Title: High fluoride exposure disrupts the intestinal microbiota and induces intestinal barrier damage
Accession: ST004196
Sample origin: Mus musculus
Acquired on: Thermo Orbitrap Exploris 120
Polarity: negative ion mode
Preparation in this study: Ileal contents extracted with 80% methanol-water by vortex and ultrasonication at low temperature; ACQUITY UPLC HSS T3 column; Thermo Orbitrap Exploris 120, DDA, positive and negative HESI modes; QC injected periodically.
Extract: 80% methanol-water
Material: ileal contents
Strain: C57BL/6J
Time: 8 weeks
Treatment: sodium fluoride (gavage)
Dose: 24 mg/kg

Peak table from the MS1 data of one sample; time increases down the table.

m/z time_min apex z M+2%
215.002 4.08 1.8e6 - -
954.476 4.08 9.8e5 1 -
421.258 4.08 8.9e5 - -
432.241 4.08 6.6e5 - -
392.210 4.08 4.7e5 - -
452.231 4.08 4.2e5 - -
576.266 4.08 3.8e5 - -
373.186 4.08 3.8e5 - -
777.232 4.09 1.1e6 1 -
791.248 4.09 6.6e5 - -
243.080 4.09 5.2e5 - -
865.295 4.09 5.0e5 - -
834.317 4.09 4.6e5 - -
434.221 4.09 1.6e6 1 -
913.389 4.09 7.9e5 - -
339.044 4.09 7.7e5 - -
189.858 4.09 4.4e5 - -
535.338 4.10 2.7e6 1 -
609.386 4.10 2.7e6 1 -
270.049 4.10 8.2e5 - -
572.326 4.10 8.0e5 - -
599.357 4.10 6.6e5 - -
407.079 4.10 4.5e5 - -
111.020 4.10 4.2e5 - -
467.264 4.10 3.2e6 1 -
393.194 4.10 3.0e6 1 -
352.121 4.10 2.9e6 1 -
554.315 4.10 1.6e6 1 -
423.074 4.10 1.1e6 1 -
229.108 4.10 1.1e6 - -
862.277 4.10 7.0e5 1 -
367.048 4.10 6.3e5 - -
554.279 4.10 5.7e5 - -
409.222 4.10 3.7e5 - -
288.619 4.11 2.2e6 - -
275.095 4.11 8.6e5 - -
181.071 4.11 5.7e5 - -
199.097 4.11 4.6e5 - -
523.374 4.11 3.7e5 - -
366.101 4.12 1.2e6 1 -
379.012 4.12 9.6e5 - -
259.097 4.12 8.4e5 - -
356.153 4.12 1.9e6 1 -
453.285 4.12 1.0e6 1 -
407.279 4.12 5.9e5 - -
373.129 4.12 5.7e5 - -
199.805 4.13 2.7e6 - -
364.996 4.13 1.8e6 - -
303.217 4.13 8.0e5 - -
565.323 4.13 5.2e5 - -
449.274 4.13 4.6e5 - -
441.332 4.13 4.3e5 - -
128.035 4.13 3.8e5 - -
491.285 4.13 2.2e6 - -
519.307 4.13 1.5e6 1 -
345.228 4.13 1.1e6 - -
501.288 4.13 7.1e5 - -
350.106 4.13 5.4e5 - -
465.248 4.13 5.1e5 - -
257.819 4.13 4.9e5 - -
419.243 4.13 4.8e5 - -
537.390 4.14 6.6e5 1 -
237.113 4.14 4.1e5 - -
413.891 4.15 2.2e6 1 104
418.280 4.15 1.1e6 1 -
533.323 4.15 1.0e6 1 -
422.637 4.15 7.9e5 2 -
603.059 4.15 6.8e5 1 -
366.000 4.15 3.7e5 - -
416.210 4.15 1.0e6 1 -
570.337 4.15 7.8e5 - -
507.108 4.15 7.8e5 - -
417.885 4.15 7.3e5 - -
289.027 4.15 5.1e5 - -
637.282 4.15 4.9e5 - -
592.225 4.16 1.9e6 - -
542.315 4.16 4.5e5 - -
552.298 4.16 4.0e5 1 -
411.204 4.16 3.9e5 - -
193.815 4.16 3.9e5 - -
341.105 4.16 1.4e6 - -
571.313 4.16 1.4e6 - -
297.109 4.16 5.4e5 - -
546.282 4.16 5.0e5 - -
524.269 4.16 4.2e5 - -
677.333 4.17 8.6e5 1 -
486.271 4.17 7.3e5 - -
936.550 4.17 6.6e5 - -
367.175 4.17 3.7e5 - -
459.251 4.17 1.8e6 1 30
938.564 4.17 1.2e6 1 17
507.749 4.17 1.1e6 2 -
423.645 4.17 1.0e6 2 -
847.555 4.17 7.2e5 1 -
773.283 4.17 5.2e5 - -
583.312 4.17 4.9e5 - -
415.102 4.17 3.6e5 - -
458.275 4.18 2.6e6 1 -
199.996 4.18 9.0e5 - -
444.260 4.18 7.5e5 1 -
